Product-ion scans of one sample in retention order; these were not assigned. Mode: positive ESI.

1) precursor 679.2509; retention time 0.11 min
Ion m/z;Rel. Int.
337.104;50
338.108;10
339.110;2
365.136;100
366.139;23
367.143;4

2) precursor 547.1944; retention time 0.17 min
Ion m/z;Rel. Int.
233.079;14
337.105;100
338.108;17
339.111;2

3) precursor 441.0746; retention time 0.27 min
Ion m/z;Rel. Int.
80.949;90
82.945;34
96.922;19
98.919;10
116.992;6
130.097;8
135.002;18
165.002;4
177.003;6
195.013;14
203.053;100
204.056;7
205.068;5
223.947;4
225.033;17
259.076;5
261.013;25
261.111;5
263.008;6
277.091;4
337.106;6
439.142;8

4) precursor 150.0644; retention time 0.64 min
Ion m/z;Rel. Int.
77.039;20
95.050;34
96.053;2
105.036;100
106.039;9
110.062;2
122.023;2

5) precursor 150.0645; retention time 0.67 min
Ion m/z;Rel. Int.
77.040;20
93.036;3
95.051;28
96.050;2
105.035;100
106.041;8
110.061;6
150.063;3

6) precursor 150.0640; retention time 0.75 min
Ion m/z;Rel. Int.
77.040;23
78.043;2
93.033;2
95.050;36
96.053;3
105.035;100
106.039;9
110.061;8

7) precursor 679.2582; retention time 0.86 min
Ion m/z;Rel. Int.
337.108;57
338.112;11
365.139;100
366.143;21
367.144;3

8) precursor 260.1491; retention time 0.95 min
Ion m/z;Rel. Int.
107.087;4
109.044;3
118.048;21
125.097;9
127.008;3
127.053;14
129.024;2
143.108;3
144.065;16
145.019;3
151.072;5
159.033;3
162.083;14
171.088;100
173.051;3
180.093;54
181.056;3
191.061;4
199.067;20
217.077;46
218.080;4
235.088;9

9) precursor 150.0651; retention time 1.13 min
Ion m/z;Rel. Int.
77.040;23
95.050;40
96.057;4
105.037;100
106.038;9
134.024;3
137.027;5
150.064;4

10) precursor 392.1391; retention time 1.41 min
Ion m/z;Rel. Int.
105.034;5
123.046;31
135.046;6
139.043;18
147.047;16
148.049;6
151.042;100
152.046;9
153.058;6
163.042;5
165.057;10
173.064;5
181.049;12
205.085;8
207.072;5
208.074;6
215.068;7
233.082;59
234.083;7
285.072;7
303.092;72
304.093;14

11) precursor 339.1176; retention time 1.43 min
Ion m/z;Rel. Int.
105.036;45
139.043;5
149.062;9
163.078;41
168.997;6
181.085;9
183.101;12
215.026;7
337.110;100

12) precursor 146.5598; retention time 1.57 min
Ion m/z;Rel. Int.
77.040;16
95.050;36
105.036;100
128.066;4

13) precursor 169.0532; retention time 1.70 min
Ion m/z;Rel. Int.
69.000;8
81.035;7
81.074;3
84.962;13
96.022;4
98.038;3
105.043;5
109.030;7
111.010;100
111.046;5
112.012;12
124.019;6
126.034;45
127.038;6
141.057;41
142.061;5
169.052;4

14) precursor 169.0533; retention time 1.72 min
Ion m/z;Rel. Int.
69.000;15
81.035;3
84.961;5
95.051;3
97.032;2
111.010;100
111.045;5
112.010;4
123.047;2
124.018;5
126.034;25
141.058;28
154.028;3
169.055;2

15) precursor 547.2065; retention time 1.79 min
Ion m/z;Rel. Int.
233.084;16
337.112;100
338.115;15
339.119;2

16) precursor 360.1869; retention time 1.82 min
Ion m/z;Rel. Int.
105.036;65
106.038;7
149.062;3
163.079;100
164.084;7
167.072;3
181.053;11
215.027;4

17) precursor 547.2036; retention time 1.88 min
Ion m/z;Rel. Int.
233.083;11
337.112;100
338.115;23
339.119;3

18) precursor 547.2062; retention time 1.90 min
Ion m/z;Rel. Int.
233.084;12
337.112;100
338.116;17
339.119;3

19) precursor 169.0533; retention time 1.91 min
Ion m/z;Rel. Int.
69.001;13
84.962;3
91.057;3
96.023;3
98.038;4
109.029;4
111.010;100
111.043;5
112.013;6
124.019;7
126.033;28
141.058;33

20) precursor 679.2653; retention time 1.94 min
Ion m/z;Rel. Int.
337.112;62
338.116;7
365.144;100
366.147;21
367.151;4
467.198;2

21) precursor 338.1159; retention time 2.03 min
Ion m/z;Rel. Int.
105.036;45
149.065;18
179.007;21
181.055;16
197.017;19
215.029;37
285.069;20
338.114;100

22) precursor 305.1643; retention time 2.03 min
Ion m/z;Rel. Int.
94.039;1
105.035;3
122.039;2
123.046;1
137.063;25
138.065;4
149.068;1
153.073;1
179.006;1
181.070;1
197.016;1
215.031;2
305.164;100

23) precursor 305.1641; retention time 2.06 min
Ion m/z;Rel. Int.
94.044;1
105.037;3
122.039;1
123.048;1
137.034;1
137.063;22
138.066;1
151.039;1
153.075;2
181.067;1
213.092;1
215.032;1
305.164;100

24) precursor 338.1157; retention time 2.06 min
Ion m/z;Rel. Int.
105.038;62
197.018;44
215.025;53
267.059;18
338.116;100

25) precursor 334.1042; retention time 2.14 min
Ion m/z;Rel. Int.
105.036;29
106.040;2
149.064;100
150.067;11

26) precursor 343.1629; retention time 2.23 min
Ion m/z;Rel. Int.
95.052;4
105.036;100
106.039;7
110.040;2
125.062;15
139.044;4
149.064;4
153.059;40
154.066;15
163.079;99
164.084;9
170.062;5
185.086;59
193.052;3

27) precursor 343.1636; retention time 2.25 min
Ion m/z;Rel. Int.
95.051;4
105.036;100
106.040;7
125.062;11
139.042;3
153.059;49
154.066;18
163.080;94
164.084;11
169.051;2
170.063;8
181.052;2
185.085;63
197.020;2
215.030;2

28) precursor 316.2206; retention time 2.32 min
Ion m/z;Rel. Int.
81.073;2
102.095;17
105.037;37
106.041;3
115.043;2
123.120;6
128.111;2
149.064;100
150.068;10
259.123;3
316.220;3

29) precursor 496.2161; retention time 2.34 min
Ion m/z;Rel. Int.
105.039;6
133.057;4
153.058;22
154.066;10
167.076;4
170.062;10
185.030;2
185.086;100
186.088;10
197.086;5
209.084;7
215.028;4
233.083;3
241.146;4
251.102;3
251.133;6
261.075;4
263.099;2
281.143;3
283.161;10
309.142;3
337.115;6

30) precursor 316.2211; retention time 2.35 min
Ion m/z;Rel. Int.
81.072;2
102.095;26
105.037;37
106.041;4
115.042;3
123.120;8
128.111;4
149.064;100
150.068;10
259.123;7
316.221;5

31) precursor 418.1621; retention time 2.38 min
Ion m/z;Rel. Int.
105.037;7
116.074;8
123.048;10
135.049;6
139.042;17
147.049;10
149.066;7
151.043;97
152.046;6
153.050;5
163.043;7
165.059;16
181.054;9
209.086;33
233.085;48
234.095;6
235.100;7
243.066;7
261.068;6
285.074;11
303.095;100
304.096;19

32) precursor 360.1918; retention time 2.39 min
Ion m/z;Rel. Int.
87.049;4
91.056;4
105.037;79
153.061;5
163.080;100
164.083;12
167.075;21
181.057;7
215.028;4
217.081;4
219.061;9
261.067;6
262.069;3

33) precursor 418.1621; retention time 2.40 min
Ion m/z;Rel. Int.
105.036;6
106.041;3
116.074;20
123.049;13
139.043;16
147.047;10
149.064;6
151.043;100
152.047;8
153.059;7
165.060;10
181.054;12
193.056;7
197.019;3
207.073;8
209.083;12
215.026;4
233.086;18
235.105;3
285.083;11
303.095;70
304.098;17

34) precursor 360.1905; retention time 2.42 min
Ion m/z;Rel. Int.
87.048;11
105.037;66
123.046;3
135.047;4
163.034;3
163.080;100
164.084;10
167.076;33
179.076;3
191.076;9
208.102;7
215.030;3

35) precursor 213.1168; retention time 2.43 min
Ion m/z;Rel. Int.
77.042;3
84.960;3
95.052;12
101.059;3
105.037;100
105.075;4
106.043;8
107.052;8
122.040;3
123.047;3
135.085;4
137.060;4
139.042;3
149.064;38
150.069;3
151.036;3
163.080;4
167.075;16
189.047;2

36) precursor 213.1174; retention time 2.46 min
Ion m/z;Rel. Int.
77.042;10
78.050;3
79.058;7
84.964;5
93.074;3
95.052;19
103.056;5
105.037;100
105.073;7
106.042;14
107.054;15
115.056;4
122.043;4
123.047;9
135.084;7
149.065;65
150.067;8
151.043;3
152.050;5
154.068;3
163.081;5
167.075;36

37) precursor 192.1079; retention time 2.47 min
Ion m/z;Rel. Int.
81.072;18
95.089;9
97.068;44
106.071;6
107.076;6
108.086;13
134.064;25
135.050;8
149.087;22
150.096;65
151.101;5
174.097;6
181.076;6
192.108;100

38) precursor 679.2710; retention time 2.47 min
Ion m/z;Rel. Int.
185.087;2
337.115;45
338.118;9
365.147;100
366.151;23
367.149;4

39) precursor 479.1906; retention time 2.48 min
Ion m/z;Rel. Int.
153.060;21
154.066;8
167.076;35
170.062;11
178.067;14
182.065;9
184.079;10
185.087;80
194.064;45
195.071;14
197.087;55
198.093;9
209.088;72
210.091;8
221.088;8
227.099;40
235.105;9
251.100;22
251.134;100
252.136;17
263.099;30
281.111;21

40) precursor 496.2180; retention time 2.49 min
Ion m/z;Rel. Int.
115.042;8
133.055;5
153.058;25
154.068;8
167.075;4
170.063;5
177.014;3
185.087;100
186.091;10
194.066;6
197.088;10
209.088;11
219.024;4
227.098;8
251.103;4
251.134;19
252.135;4
259.070;3
267.130;9
268.078;3
281.112;6
337.112;3

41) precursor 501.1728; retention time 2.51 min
Ion m/z;Rel. Int.
97.031;1
153.061;2
159.000;1
170.063;1
171.000;1
185.086;15
186.090;2
207.065;1
219.024;1
237.036;1
251.133;1
259.072;2
261.118;1
268.078;2
281.145;1
313.077;1
317.094;3
369.125;1
403.102;2
411.151;1
471.130;2
501.173;100

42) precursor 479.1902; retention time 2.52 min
Ion m/z;Rel. Int.
85.031;7
115.043;7
133.054;8
153.059;13
167.075;23
178.068;13
182.062;7
185.086;55
194.064;42
195.070;16
197.087;48
209.087;53
210.091;8
221.087;9
223.103;7
227.098;38
235.101;7
251.102;16
251.133;100
252.137;11
263.100;20
281.111;16

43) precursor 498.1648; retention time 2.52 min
Ion m/z;Rel. Int.
115.042;4
125.063;3
133.053;5
153.060;23
154.068;6
167.074;4
170.063;4
185.087;100
186.091;10
194.063;5
197.086;7
209.088;11
227.097;7
251.099;5
251.132;7
259.073;4
263.099;4
267.127;4
281.107;4
313.069;3
317.094;4
403.105;4

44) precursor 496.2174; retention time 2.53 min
Ion m/z;Rel. Int.
115.042;5
125.064;3
153.059;17
154.067;8
167.075;4
170.063;7
185.086;100
186.092;10
194.063;4
197.087;5
209.089;7
227.097;10
251.135;14
259.070;5
263.099;5
267.129;5
268.077;5
281.110;5
281.146;4
283.160;5
337.115;6
403.104;3

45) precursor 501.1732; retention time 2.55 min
Ion m/z;Rel. Int.
105.035;4
149.064;5
185.084;5
207.067;4
233.085;4
239.134;4
241.149;4
261.117;6
281.147;3
283.157;16
293.106;6
337.115;4
457.153;4
501.172;100

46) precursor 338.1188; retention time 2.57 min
Ion m/z;Rel. Int.
105.037;87
179.005;42
215.028;44
219.059;32
257.080;43
267.062;35
338.118;100

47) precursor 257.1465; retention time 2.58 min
Ion m/z;Rel. Int.
79.057;2
91.058;2
103.058;4
105.038;4
105.073;23
109.068;3
117.072;3
122.041;9
124.053;2
133.069;26
135.049;4
137.064;100
138.068;10
145.071;2
150.073;3
163.080;5
165.097;9
167.076;3
175.082;5
177.100;3

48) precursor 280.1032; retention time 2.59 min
Ion m/z;Rel. Int.
80.053;2
92.053;38
93.058;4
95.064;5
108.048;62
109.051;5
110.064;6
120.060;2
122.076;8
123.082;4
124.091;100
125.078;4
125.094;8
156.017;49
157.019;4
186.040;13
204.051;61
205.053;6
206.047;2
213.121;19
214.124;3
280.103;2

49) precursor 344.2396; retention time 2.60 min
Ion m/z;Rel. Int.
89.063;58
90.067;4
95.053;3
105.037;100
106.040;5
107.075;3
133.090;46
134.095;5
163.081;92
164.083;16
177.118;19
178.123;2
181.057;2
183.084;4
195.126;3
215.030;3
239.105;2
239.158;3
283.184;5
285.075;2
327.213;8
328.222;2

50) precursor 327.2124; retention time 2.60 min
Ion m/z;Rel. Int.
89.063;100
90.068;5
95.091;6
105.039;8
133.091;42
135.049;8
177.119;13
201.052;6
307.165;8
325.170;28

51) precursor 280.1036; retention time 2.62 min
Ion m/z;Rel. Int.
92.053;38
93.058;4
95.064;5
108.048;62
109.051;5
110.064;6
120.060;2
122.076;9
123.083;4
124.091;100
125.077;4
125.094;8
156.017;49
157.020;4
158.014;2
186.040;14
204.051;61
205.054;5
206.047;3
213.121;20
214.124;3
280.104;2

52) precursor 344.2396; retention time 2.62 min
Ion m/z;Rel. Int.
89.063;52
91.061;2
105.037;100
106.040;6
107.075;2
123.049;5
133.090;38
153.057;3
156.017;2
163.081;96
164.085;9
177.116;8
181.055;2
203.067;2
215.060;2
243.059;3
247.083;3
261.072;2
275.125;3
327.215;7
328.226;4

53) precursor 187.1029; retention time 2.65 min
Ion m/z;Rel. Int.
67.057;11
79.058;32
81.074;48
93.072;10
95.089;100
96.091;7
103.060;5
105.049;11
105.073;31
109.069;6
115.059;5
123.085;83
124.089;3

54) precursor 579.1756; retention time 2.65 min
Ion m/z;Rel. Int.
226.035;5
267.130;4
267.167;6
299.156;5
301.083;100
302.086;15
303.079;4
337.116;13
338.121;5
365.145;5
366.149;2

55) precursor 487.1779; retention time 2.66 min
Ion m/z;Rel. Int.
209.086;43
210.089;4
233.083;2
241.148;4
243.064;4
251.136;5
259.032;3
261.074;5
267.132;4
267.161;2
279.102;2
281.144;2
283.164;3
301.025;2
301.084;100
302.084;15
303.083;6
305.142;2
317.139;3
485.222;3

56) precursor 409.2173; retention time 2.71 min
Ion m/z;Rel. Int.
105.037;4
137.066;2
149.064;4
207.108;2
215.034;5
223.104;4
249.116;2
391.207;100
392.209;20
393.207;2
407.206;10
409.217;87

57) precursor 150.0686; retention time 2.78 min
Ion m/z;Rel. Int.
77.042;22
79.058;3
91.059;4
93.060;3
95.054;35
105.039;100
105.077;2
106.042;12
150.069;3

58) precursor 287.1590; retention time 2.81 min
Ion m/z;Rel. Int.
103.056;3
105.074;5
107.054;22
107.089;2
108.056;2
115.058;3
123.048;3
131.056;2
135.086;19
137.064;3
145.084;2
147.049;3
154.068;6
163.082;27
164.085;4
165.062;3
167.076;100
168.080;8
180.083;5
193.092;3
195.109;13
215.032;2

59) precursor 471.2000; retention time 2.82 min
Ion m/z;Rel. Int.
105.038;3
167.075;2
185.049;4
201.045;2
202.051;3
219.067;2
234.095;34
235.102;7
243.100;3
244.091;3
253.096;2
259.088;6
261.118;3
277.116;4
283.133;2
283.160;3
285.080;3
319.132;2
329.142;2
440.177;3
441.185;3
471.200;100

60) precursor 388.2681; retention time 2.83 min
Ion m/z;Rel. Int.
87.047;6
89.063;98
90.068;4
105.037;3
107.073;4
133.091;100
134.095;6
149.064;2
167.077;3
177.119;31
178.123;3
197.018;3
205.098;2
219.102;2
239.157;3
244.091;2
253.094;3
265.103;2
283.183;2
327.208;3
371.242;15
372.247;3

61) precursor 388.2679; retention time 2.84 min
Ion m/z;Rel. Int.
87.046;2
89.063;100
90.067;3
107.087;2
131.073;4
133.091;79
134.093;5
149.067;3
150.068;2
177.119;25
178.125;2
205.055;2
205.097;4
217.083;4
221.147;4
237.107;3
239.157;3
244.093;3
265.105;2
283.186;3
327.212;4
371.243;11

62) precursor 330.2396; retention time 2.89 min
Ion m/z;Rel. Int.
84.084;3
105.037;26
115.045;4
116.111;31
123.121;9
142.129;2
149.065;100
150.068;5
330.242;4

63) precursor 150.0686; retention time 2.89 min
Ion m/z;Rel. Int.
77.042;19
95.053;46
96.055;3
105.039;100
105.074;3
106.041;10

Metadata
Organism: Homo sapiens
MS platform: maXis
Preparation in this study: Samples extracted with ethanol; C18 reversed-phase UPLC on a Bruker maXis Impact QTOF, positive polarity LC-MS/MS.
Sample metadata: material: oral cavity swab; method: C18 RP-UPLC maXis Impact positive mode; clinical group: healthy late preterm infant
